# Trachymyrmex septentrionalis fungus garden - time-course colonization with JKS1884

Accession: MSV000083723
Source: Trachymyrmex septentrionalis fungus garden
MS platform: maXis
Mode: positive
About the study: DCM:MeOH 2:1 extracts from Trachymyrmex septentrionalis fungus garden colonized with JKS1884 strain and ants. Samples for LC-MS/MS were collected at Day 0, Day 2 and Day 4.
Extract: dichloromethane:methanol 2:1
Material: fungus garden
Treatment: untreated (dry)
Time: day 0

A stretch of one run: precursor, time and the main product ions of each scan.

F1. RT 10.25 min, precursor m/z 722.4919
[439.201 | 11; 495.265 | 56; 496.267 | 18; 497.274 | 3; 551.327 | 57; 552.331 | 22; 553.335 | 4; 607.390 | 41; 608.394 | 16; 609.395 | 4; 663.454 | 17; 664.453 | 8; 685.435 | 100; 686.438 | 6]

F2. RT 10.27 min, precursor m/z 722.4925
[439.203 | 8; 495.264 | 41; 496.270 | 13; 551.328 | 38; 552.330 | 15; 607.390 | 28; 608.394 | 12; 663.456 | 12; 664.457 | 7; 685.435 | 100; 686.439 | 5]

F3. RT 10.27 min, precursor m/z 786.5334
[123.093 | 13; 124.089 | 100; 125.086 | 19; 439.207 | 4; 495.265 | 21; 496.264 | 5; 551.326 | 22; 552.329 | 6; 607.391 | 12; 608.395 | 6; 663.455 | 9]

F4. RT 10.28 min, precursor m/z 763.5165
[97.081 | 3; 98.076 | 10; 100.113 | 9; 100.943 | 3; 101.074 | 100; 101.120 | 3; 102.075 | 13; 102.130 | 33; 225.049 | 3; 495.252 | 5; 496.268 | 5; 532.194 | 3; 551.336 | 5; 552.333 | 5; 663.464 | 6; 664.311 | 4; 746.555 | 4; 761.545 | 3]

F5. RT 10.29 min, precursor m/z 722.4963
[439.201 | 4; 495.265 | 24; 496.268 | 7; 551.327 | 19; 552.331 | 8; 607.389 | 13; 608.394 | 7; 663.453 | 6; 685.434 | 100; 686.438 | 5]

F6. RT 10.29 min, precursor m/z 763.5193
[95.089 | 7; 97.041 | 6; 97.081 | 5; 98.070 | 7; 99.099 | 7; 101.074 | 100; 102.074 | 10; 102.132 | 15; 103.132 | 6; 105.080 | 5; 189.120 | 4; 262.988 | 5; 337.237 | 4; 435.332 | 4; 465.275 | 6; 495.269 | 7; 551.323 | 10; 592.259 | 5; 607.414 | 6; 608.246 | 7; 664.307 | 7; 761.579 | 6]

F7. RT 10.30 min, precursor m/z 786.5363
[124.089 | 100; 125.084 | 17; 495.263 | 15; 496.272 | 7; 551.330 | 14; 552.327 | 7; 553.347 | 4; 607.388 | 8; 608.403 | 7; 663.451 | 6]

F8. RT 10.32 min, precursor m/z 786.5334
[107.090 | 3; 109.105 | 5; 123.096 | 7; 124.089 | 100; 125.087 | 9; 157.125 | 3; 277.215 | 4; 495.258 | 9; 496.259 | 3; 529.339 | 3; 551.324 | 16; 552.324 | 5; 607.385 | 6; 607.428 | 5; 608.404 | 8; 664.461 | 8; 783.632 | 4]

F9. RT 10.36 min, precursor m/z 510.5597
[162.989 | 8; 185.076 | 5; 189.126 | 5; 191.003 | 5; 199.092 | 5; 205.051 | 6; 209.009 | 6; 272.070 | 5; 272.297 | 21; 273.297 | 14; 282.277 | 8; 282.309 | 9; 300.318 | 5; 338.383 | 16; 340.395 | 20; 356.387 | 100; 357.391 | 7; 453.179 | 6; 464.481 | 5; 482.405 | 5]

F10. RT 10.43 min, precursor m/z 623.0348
[245.938 | 7; 274.935 | 8; 282.280 | 9; 287.948 | 10; 289.943 | 17; 311.947 | 8; 329.956 | 10; 331.958 | 8; 333.942 | 8; 351.965 | 12; 393.967 | 29; 413.973 | 14; 435.975 | 7; 455.982 | 20; 475.993 | 20; 476.996 | 7; 477.984 | 28; 540.006 | 100; 541.017 | 14; 558.015 | 24; 621.421 | 8; 623.034 | 90]

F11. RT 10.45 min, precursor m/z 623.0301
[268.922 | 7; 290.924 | 7; 309.953 | 7; 311.955 | 6; 329.957 | 7; 331.951 | 12; 333.947 | 6; 351.959 | 8; 354.934 | 9; 393.970 | 16; 413.975 | 12; 415.970 | 19; 455.989 | 27; 457.984 | 9; 475.996 | 19; 477.989 | 33; 494.002 | 7; 540.006 | 100; 541.013 | 11; 558.015 | 28; 621.444 | 6; 623.034 | 60]

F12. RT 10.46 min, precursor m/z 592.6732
[121.106 | 6; 229.073 | 5; 254.037 | 6; 310.316 | 16; 338.361 | 6; 480.948 | 6; 589.644 | 6; 590.656 | 16; 592.673 | 100]

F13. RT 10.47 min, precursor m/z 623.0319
[191.963 | 8; 267.946 | 9; 270.981 | 10; 288.937 | 9; 331.946 | 9; 352.940 | 13; 353.953 | 10; 368.401 | 8; 373.980 | 11; 393.971 | 19; 395.966 | 10; 413.975 | 9; 415.973 | 18; 416.961 | 12; 433.983 | 9; 455.992 | 30; 457.981 | 28; 475.996 | 24; 477.989 | 55; 540.006 | 69; 558.022 | 50; 623.030 | 100]

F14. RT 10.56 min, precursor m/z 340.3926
[133.981 | 1; 142.158 | 1; 156.176 | 1; 170.189 | 1; 184.209 | 1; 198.215 | 2; 212.246 | 1; 226.250 | 2; 254.285 | 14; 255.292 | 1; 256.305 | 1; 272.293 | 10; 282.315 | 4; 286.306 | 1; 298.351 | 1; 310.344 | 2; 338.377 | 1; 340.392 | 100]

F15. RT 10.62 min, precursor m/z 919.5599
[151.150 | 4; 476.264 | 7; 503.242 | 4; 531.239 | 14; 532.231 | 4; 559.226 | 5; 559.283 | 5; 590.245 | 7; 591.260 | 100; 592.202 | 6; 592.260 | 39; 593.270 | 7; 609.262 | 9; 659.302 | 15; 660.289 | 15; 677.227 | 4; 677.301 | 33; 678.303 | 26; 679.301 | 7; 828.617 | 6; 901.544 | 7; 919.572 | 22]

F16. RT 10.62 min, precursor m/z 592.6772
[135.005 | 5; 310.314 | 5; 311.316 | 6; 327.331 | 11; 340.388 | 6; 373.210 | 4; 527.445 | 4; 589.421 | 5; 590.649 | 24; 592.672 | 100]

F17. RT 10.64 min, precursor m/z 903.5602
[460.223 | 15; 461.227 | 9; 492.250 | 27; 493.253 | 7; 505.226 | 10; 519.240 | 34; 520.244 | 100; 521.248 | 29; 533.261 | 9; 547.267 | 7; 548.280 | 18; 549.277 | 11; 575.270 | 20; 593.272 | 10; 606.281 | 92; 607.290 | 31; 635.290 | 14; 703.360 | 8; 885.540 | 9; 886.572 | 30; 887.551 | 8; 903.559 | 67]

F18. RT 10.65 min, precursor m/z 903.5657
[460.223 | 24; 461.226 | 13; 492.255 | 23; 505.223 | 14; 515.241 | 11; 519.238 | 42; 520.246 | 100; 521.251 | 30; 547.263 | 9; 548.276 | 19; 575.266 | 15; 576.270 | 9; 593.276 | 12; 606.283 | 87; 607.284 | 38; 608.283 | 7; 635.288 | 20; 636.300 | 7; 885.553 | 10; 886.559 | 24; 887.564 | 12; 903.561 | 88]

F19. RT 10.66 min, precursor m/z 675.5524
[169.126 | 2; 237.068 | 2; 251.123 | 3; 435.264 | 2; 571.474 | 2; 583.529 | 2; 675.553 | 100]

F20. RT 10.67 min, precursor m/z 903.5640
[460.225 | 24; 492.250 | 24; 493.254 | 9; 505.215 | 10; 506.234 | 7; 515.245 | 7; 519.234 | 26; 520.245 | 100; 521.246 | 32; 533.250 | 6; 547.268 | 10; 548.279 | 15; 575.261 | 17; 593.274 | 11; 606.286 | 76; 607.284 | 26; 608.285 | 10; 635.278 | 14; 885.555 | 7; 886.560 | 17; 887.579 | 8; 903.568 | 73]

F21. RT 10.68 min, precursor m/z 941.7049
[335.216 | 13; 377.269 | 11; 461.364 | 16; 462.369 | 10; 541.390 | 18; 683.494 | 13; 684.485 | 13; 701.493 | 32; 702.501 | 10; 713.515 | 11; 740.588 | 10; 753.526 | 17; 754.551 | 11; 765.525 | 53; 766.533 | 26; 835.608 | 39; 836.614 | 28; 853.621 | 100; 854.622 | 48; 855.627 | 16; 923.694 | 16; 941.715 | 19]

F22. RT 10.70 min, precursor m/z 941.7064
[247.135 | 15; 317.209 | 20; 335.221 | 25; 461.353 | 26; 541.383 | 25; 611.460 | 18; 629.467 | 25; 671.491 | 14; 701.494 | 32; 702.495 | 18; 713.488 | 22; 714.499 | 16; 740.597 | 21; 765.523 | 52; 766.529 | 24; 835.604 | 35; 836.619 | 16; 853.617 | 100; 854.628 | 50; 855.620 | 23; 923.696 | 22; 941.706 | 22]

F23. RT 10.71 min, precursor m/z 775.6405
[174.108 | 2; 201.153 | 2; 211.092 | 2; 240.089 | 2; 249.066 | 2; 270.040 | 2; 339.087 | 2; 353.320 | 3; 362.229 | 3; 469.366 | 2; 772.641 | 2; 775.645 | 100]

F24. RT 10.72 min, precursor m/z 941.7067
[181.045 | 23; 317.207 | 28; 335.221 | 32; 377.266 | 24; 447.343 | 23; 461.354 | 30; 541.378 | 25; 629.471 | 27; 671.476 | 22; 684.480 | 19; 701.497 | 40; 702.505 | 23; 723.506 | 24; 740.588 | 31; 741.526 | 43; 765.518 | 29; 766.528 | 19; 835.608 | 39; 853.622 | 100; 854.622 | 65; 923.693 | 25; 941.715 | 49]

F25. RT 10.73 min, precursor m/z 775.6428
[115.090 | 2; 116.979 | 2; 163.154 | 2; 171.169 | 2; 251.086 | 2; 261.236 | 2; 277.182 | 2; 312.010 | 2; 355.088 | 2; 381.338 | 2; 495.294 | 2; 705.496 | 1; 775.645 | 100]

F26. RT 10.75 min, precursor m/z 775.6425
[109.103 | 3; 111.078 | 3; 145.099 | 3; 163.149 | 3; 219.204 | 3; 224.146 | 4; 225.037 | 3; 309.132 | 3; 327.217 | 3; 344.202 | 3; 356.080 | 3; 387.197 | 3; 445.342 | 3; 503.329 | 3; 545.405 | 4; 665.580 | 3; 677.478 | 3; 679.498 | 4; 775.641 | 100]

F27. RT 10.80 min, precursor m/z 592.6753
[135.977 | 7; 155.108 | 6; 201.040 | 7; 254.094 | 6; 271.336 | 5; 284.331 | 7; 340.401 | 7; 346.132 | 7; 589.417 | 6; 590.673 | 18; 592.673 | 100]

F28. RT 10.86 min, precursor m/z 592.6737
[123.052 | 5; 191.032 | 4; 257.089 | 7; 282.317 | 5; 340.387 | 5; 344.983 | 6; 375.189 | 5; 378.134 | 4; 444.032 | 5; 532.345 | 5; 572.450 | 4; 590.657 | 16; 592.670 | 100]

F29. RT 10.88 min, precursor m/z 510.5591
[97.105 | 3; 160.029 | 3; 235.124 | 3; 261.143 | 4; 272.298 | 12; 274.175 | 3; 284.263 | 4; 300.322 | 5; 310.352 | 6; 338.374 | 13; 339.387 | 7; 340.393 | 8; 355.335 | 3; 356.387 | 100; 357.393 | 28; 507.357 | 3; 508.579 | 4]

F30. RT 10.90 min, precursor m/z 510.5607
[97.095 | 3; 155.107 | 5; 163.152 | 3; 256.268 | 4; 272.294 | 10; 282.310 | 3; 310.355 | 4; 338.380 | 12; 340.404 | 8; 356.330 | 5; 356.386 | 100; 357.391 | 31; 507.309 | 4; 508.532 | 4]

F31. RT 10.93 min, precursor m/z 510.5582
[272.299 | 10; 337.309 | 6; 338.378 | 10; 339.384 | 4; 340.383 | 6; 356.388 | 100; 357.392 | 27]

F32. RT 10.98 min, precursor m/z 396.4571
[123.122 | 8; 128.148 | 7; 144.176 | 11; 177.980 | 7; 189.122 | 8; 191.006 | 5; 193.085 | 7; 211.996 | 6; 235.132 | 5; 248.127 | 5; 284.332 | 17; 304.142 | 5; 338.376 | 6; 394.335 | 5; 394.395 | 5; 396.456 | 100]

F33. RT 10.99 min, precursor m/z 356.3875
[282.316 | 11; 300.325 | 91; 301.329 | 17; 354.409 | 100]

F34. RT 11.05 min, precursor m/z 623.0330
[206.963 | 16; 209.078 | 13; 269.939 | 14; 289.944 | 21; 331.956 | 28; 351.962 | 14; 354.935 | 16; 393.971 | 59; 413.968 | 22; 413.990 | 20; 415.975 | 28; 416.965 | 14; 457.983 | 18; 475.990 | 35; 477.992 | 54; 478.986 | 15; 494.002 | 14; 540.008 | 100; 541.008 | 22; 558.015 | 46; 559.029 | 20; 623.035 | 87]

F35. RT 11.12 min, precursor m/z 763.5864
[105.075 | 10; 163.155 | 11; 175.111 | 11; 185.130 | 10; 191.069 | 15; 201.167 | 9; 247.126 | 21; 299.271 | 10; 317.209 | 15; 317.282 | 10; 335.219 | 34; 393.353 | 10; 411.365 | 14; 435.362 | 13; 451.355 | 100; 452.358 | 26; 453.357 | 12; 523.375 | 14; 675.499 | 25; 676.491 | 17; 677.475 | 8; 763.583 | 12]

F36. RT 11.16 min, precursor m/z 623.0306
[106.977 | 8; 267.936 | 7; 270.978 | 6; 274.924 | 16; 290.930 | 7; 291.937 | 8; 331.950 | 16; 333.949 | 9; 353.962 | 7; 393.210 | 6; 393.966 | 25; 394.965 | 7; 413.978 | 22; 415.974 | 20; 455.988 | 19; 475.994 | 31; 477.994 | 21; 540.014 | 100; 541.009 | 13; 558.023 | 26; 621.437 | 11; 623.033 | 74]

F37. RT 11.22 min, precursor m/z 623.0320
[123.018 | 7; 250.913 | 8; 267.935 | 12; 271.167 | 7; 289.954 | 9; 291.941 | 11; 331.954 | 9; 351.959 | 23; 373.974 | 7; 393.976 | 29; 395.964 | 6; 413.976 | 16; 415.976 | 18; 455.988 | 19; 475.991 | 22; 477.989 | 61; 540.003 | 100; 541.002 | 13; 558.028 | 29; 620.427 | 10; 621.426 | 12; 623.034 | 80]

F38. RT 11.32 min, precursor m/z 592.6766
[122.031 | 4; 173.096 | 4; 173.116 | 4; 205.078 | 5; 312.340 | 6; 340.393 | 6; 361.221 | 5; 590.459 | 4; 590.666 | 8; 592.670 | 100]

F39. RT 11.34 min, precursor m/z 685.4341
[109.035 | 7; 137.148 | 7; 195.135 | 8; 323.151 | 6; 340.404 | 5; 415.343 | 6; 609.328 | 6; 683.614 | 6; 683.662 | 6; 685.437 | 100]

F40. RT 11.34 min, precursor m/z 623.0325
[268.988 | 19; 269.934 | 12; 289.941 | 16; 311.951 | 12; 331.959 | 16; 352.956 | 13; 391.977 | 13; 393.966 | 29; 413.972 | 21; 415.970 | 20; 455.994 | 21; 475.997 | 45; 477.986 | 54; 478.999 | 12; 494.016 | 13; 519.999 | 15; 539.903 | 12; 540.007 | 89; 541.010 | 13; 558.017 | 24; 621.420 | 15; 623.036 | 100]

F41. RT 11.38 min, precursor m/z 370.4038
[107.086 | 4; 113.112 | 4; 151.043 | 4; 156.175 | 4; 170.191 | 7; 184.205 | 6; 198.223 | 7; 216.230 | 5; 226.252 | 4; 233.093 | 4; 268.297 | 8; 272.294 | 4; 280.316 | 3; 282.315 | 100; 283.319 | 29; 284.329 | 6; 300.326 | 48; 301.322 | 5; 302.331 | 4; 352.358 | 4; 368.424 | 21; 370.408 | 19]

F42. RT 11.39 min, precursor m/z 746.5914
[95.090 | 6; 121.103 | 5; 151.044 | 5; 225.035 | 5; 225.153 | 5; 246.146 | 5; 257.229 | 4; 353.230 | 16; 365.160 | 5; 433.075 | 5; 433.345 | 22; 434.345 | 12; 505.361 | 5; 506.387 | 5; 618.495 | 5; 678.604 | 100; 679.601 | 22; 680.609 | 15; 700.576 | 9; 701.573 | 5; 729.570 | 6; 743.061 | 5]

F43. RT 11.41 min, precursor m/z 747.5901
[111.087 | 8; 193.083 | 9; 207.106 | 9; 351.214 | 17; 353.220 | 7; 353.243 | 10; 362.264 | 8; 426.336 | 7; 433.337 | 22; 434.351 | 16; 437.338 | 12; 451.350 | 8; 533.391 | 7; 603.445 | 8; 617.448 | 13; 618.455 | 7; 621.444 | 12; 678.595 | 100; 679.602 | 58; 680.611 | 10; 745.575 | 17; 747.583 | 16]

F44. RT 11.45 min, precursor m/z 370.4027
[100.115 | 4; 114.130 | 4; 170.189 | 4; 198.220 | 5; 212.233 | 6; 216.230 | 4; 240.259 | 3; 254.293 | 4; 268.297 | 7; 282.314 | 100; 283.320 | 17; 284.331 | 9; 300.324 | 66; 301.329 | 15; 368.426 | 10; 370.403 | 18]

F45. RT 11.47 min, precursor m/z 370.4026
[142.159 | 3; 170.191 | 5; 184.204 | 4; 216.227 | 3; 226.252 | 3; 240.265 | 4; 254.287 | 5; 268.301 | 4; 282.316 | 100; 283.317 | 22; 284.325 | 7; 300.324 | 50; 301.329 | 9; 368.426 | 9; 370.405 | 11]

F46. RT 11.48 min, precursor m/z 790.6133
[420.268 | 21; 421.269 | 7; 722.627 | 100; 723.631 | 46; 724.634 | 12]

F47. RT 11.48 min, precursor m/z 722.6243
[135.967 | 3; 340.290 | 7; 395.229 | 3; 495.256 | 3; 552.331 | 3; 607.373 | 3; 685.440 | 12; 720.518 | 3; 722.623 | 100]

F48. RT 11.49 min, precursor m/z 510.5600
[310.352 | 3; 338.371 | 10; 340.390 | 7; 351.813 | 3; 356.385 | 100; 357.390 | 19; 454.760 | 3]

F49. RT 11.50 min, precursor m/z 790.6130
[420.274 | 18; 722.628 | 100; 723.631 | 41; 724.642 | 13]

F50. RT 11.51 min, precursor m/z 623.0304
[168.005 | 15; 269.938 | 14; 274.929 | 11; 287.941 | 17; 289.944 | 25; 292.926 | 11; 309.947 | 11; 351.953 | 11; 353.967 | 12; 391.970 | 16; 393.966 | 25; 413.955 | 20; 415.973 | 23; 455.985 | 20; 457.983 | 14; 475.994 | 44; 477.989 | 45; 540.005 | 100; 541.012 | 21; 558.017 | 40; 621.402 | 11; 623.033 | 86]

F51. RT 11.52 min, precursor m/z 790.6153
[420.269 | 18; 421.271 | 4; 722.625 | 100; 723.629 | 41; 724.631 | 7; 725.650 | 3]

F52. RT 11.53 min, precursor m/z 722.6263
[111.043 | 3; 121.070 | 3; 167.052 | 3; 221.115 | 4; 249.133 | 3; 271.246 | 3; 277.138 | 3; 311.147 | 3; 432.169 | 3; 464.316 | 3; 495.256 | 3; 679.980 | 4; 685.449 | 7; 702.603 | 3; 703.463 | 3; 704.434 | 3; 722.623 | 100]

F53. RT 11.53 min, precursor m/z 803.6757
[137.128 | 2; 167.055 | 2; 208.010 | 2; 229.070 | 2; 233.128 | 2; 246.021 | 2; 278.049 | 5; 282.047 | 2; 292.083 | 2; 340.147 | 1; 354.186 | 2; 410.192 | 1; 451.319 | 1; 464.192 | 2; 597.346 | 2; 717.567 | 2; 721.970 | 2; 722.632 | 4; 801.661 | 1; 801.991 | 2; 803.671 | 100]

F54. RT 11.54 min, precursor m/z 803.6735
[140.134 | 1; 212.021 | 1; 227.034 | 2; 236.040 | 1; 253.168 | 1; 258.016 | 1; 295.038 | 1; 295.218 | 1; 319.160 | 1; 332.182 | 1; 376.225 | 1; 425.196 | 1; 436.246 | 1; 484.294 | 1; 550.360 | 1; 559.439 | 1; 692.563 | 1; 722.611 | 2; 803.674 | 100]

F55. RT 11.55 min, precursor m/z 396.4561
[146.114 | 6; 147.125 | 6; 191.022 | 7; 228.891 | 5; 233.120 | 7; 235.201 | 5; 245.105 | 6; 379.318 | 7; 380.288 | 7; 394.258 | 6; 396.454 | 100]

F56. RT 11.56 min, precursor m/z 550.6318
[117.962 | 5; 123.044 | 7; 152.157 | 6; 179.112 | 7; 219.124 | 6; 271.295 | 6; 272.292 | 5; 296.328 | 12; 298.347 | 7; 356.387 | 6; 535.594 | 6; 548.615 | 8; 550.628 | 100]

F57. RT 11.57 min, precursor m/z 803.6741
[123.045 | 1; 157.088 | 1; 207.104 | 1; 212.023 | 1; 215.051 | 1; 220.060 | 1; 237.073 | 1; 249.110 | 1; 261.195 | 1; 264.040 | 1; 267.029 | 1; 375.215 | 1; 395.203 | 1; 410.188 | 1; 432.236 | 1; 533.377 | 1; 545.363 | 1; 729.596 | 1; 765.039 | 1; 801.671 | 1; 801.717 | 1; 803.673 | 100]

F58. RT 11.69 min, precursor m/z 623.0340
[163.143 | 8; 187.949 | 8; 248.980 | 10; 269.937 | 10; 279.122 | 10; 279.143 | 8; 289.934 | 7; 290.011 | 9; 301.298 | 8; 351.946 | 8; 393.968 | 9; 414.964 | 9; 415.974 | 16; 455.978 | 18; 475.995 | 30; 477.994 | 38; 501.360 | 7; 540.001 | 100; 558.014 | 39; 581.453 | 8; 621.421 | 17; 623.030 | 80]

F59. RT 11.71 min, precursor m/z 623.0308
[289.944 | 18; 292.913 | 16; 329.946 | 13; 331.950 | 16; 333.942 | 10; 351.962 | 16; 373.975 | 9; 393.962 | 9; 413.979 | 11; 415.973 | 26; 455.994 | 18; 457.977 | 11; 476.001 | 23; 477.993 | 34; 478.984 | 13; 493.995 | 10; 540.010 | 76; 541.025 | 9; 558.022 | 37; 559.031 | 10; 604.673 | 9; 623.032 | 100]

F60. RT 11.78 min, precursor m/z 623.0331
[125.995 | 9; 159.000 | 8; 208.091 | 8; 227.135 | 9; 289.943 | 9; 311.969 | 8; 353.955 | 12; 366.333 | 9; 393.970 | 34; 413.971 | 16; 415.960 | 11; 455.990 | 13; 475.996 | 31; 477.986 | 47; 493.993 | 14; 540.005 | 67; 541.012 | 11; 558.016 | 17; 559.032 | 8; 619.375 | 8; 621.413 | 12; 623.030 | 100]
